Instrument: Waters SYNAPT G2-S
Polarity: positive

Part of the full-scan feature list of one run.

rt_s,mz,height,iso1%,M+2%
18,162.113,1.3e5,-,-
19,144.102,2.8e6,-,-
19,146.093,1.6e5,-,-
19,138.055,1.1e5,-,-
20,229.154,1.9e5,-,-
21,158.118,2.9e6,-,-
21,139.050,1.2e5,-,-
23,160.133,2.2e5,-,-
25,271.140,1.1e6,13,-
25,166.072,8.5e5,-,-
25,267.134,4.3e5,14,2
25,229.129,9.5e4,11,-
26,174.124,5.9e5,8,1
28,285.101,8.9e4,-,-
29,123.056,2.8e5,-,-
29,209.128,8.1e4,-,-
31,229.154,5.1e5,12,-
32,154.050,1.4e5,-,-
32,136.040,1.0e5,10,-
33,153.066,5.0e5,-,-
35,241.154,1.3e5,16,-
35,166.050,8.0e4,11,-
36,150.091,9.3e4,-,-
41,367.149,8.4e4,-,-
43,330.059,1.8e5,-,-
44,275.110,2.0e5,11,2
45,285.155,1.7e5,13,-
47,180.088,8.6e4,11,-
51,215.048,3.8e5,10,4
73,258.065,9.8e4,11,-
76,158.027,2.7e5,8,5
79,281.106,9.7e4,15,-
88,297.144,2.9e5,15,3
111,357.133,5.2e5,15,-
111,198.044,2.4e5,8,-
111,172.064,1.9e5,7,-
111,343.144,1.8e5,16,-
111,216.054,1.3e5,9,-
111,154.054,1.1e5,8,-
111,190.075,9.9e4,8,-
117,304.175,2.2e5,14,3
117,162.055,1.5e5,9,-
122,132.044,1.0e5,-,-
133,311.159,1.8e5,17,-
135,174.091,1.1e5,-,-
136,132.044,1.2e5,-,-
139,218.012,1.3e5,10,-
139,397.070,1.2e5,-,-
139,192.033,1.2e5,9,-
139,144.081,1.1e5,-,-
147,144.084,9.4e5,7,4
159,300.111,9.0e4,14,-
164,162.055,1.7e5,-,-
166,350.084,1.1e5,-,-
167,305.157,2.1e5,15,-
178,362.216,1.5e5,17,-
185,164.071,1.6e5,-,-
189,162.055,2.5e6,9,-
189,200.002,1.5e5,11,-
189,144.044,1.3e5,9,-
190,349.183,3.1e5,15,3
190,365.156,9.0e4,-,-
193,230.012,8.8e4,-,-
195,350.122,3.0e5,18,-
195,366.154,1.4e5,19,4
195,174.091,8.0e4,-,-
201,377.145,3.3e5,-,-
201,399.126,1.2e5,-,-
206,130.065,1.9e5,-,-
206,271.039,9.7e4,-,-
208,393.209,5.4e5,17,3
208,409.182,1.8e5,18,10
209,403.127,8.8e4,17,5
210,164.071,3.1e5,10,-
212,316.211,1.2e5,-,-
213,234.149,1.2e5,15,-
215,444.154,3.9e5,20,-
215,428.188,3.3e5,21,-
215,241.075,1.4e5,13,-
215,264.090,1.3e5,-,-
216,205.017,2.3e5,10,2
216,223.028,9.7e4,-,-
216,187.007,7.9e4,-,-
217,349.131,1.1e5,-,-
218,229.074,1.7e5,11,-
218,211.064,1.1e5,12,-
218,246.065,9.3e4,11,-
223,437.235,4.3e5,19,4
223,453.208,1.4e5,20,10
225,444.154,3.8e5,19,-
225,428.188,2.8e5,-,-
225,264.090,1.1e5,-,-
231,316.211,9.8e4,-,-
236,316.211,1.6e5,18,-
238,481.260,5.8e5,21,4
238,497.234,2.0e5,22,11
243,458.170,1.1e5,-,-
243,257.069,7.7e4,12,-
248,344.206,1.5e5,17,-
252,525.286,5.0e5,23,-
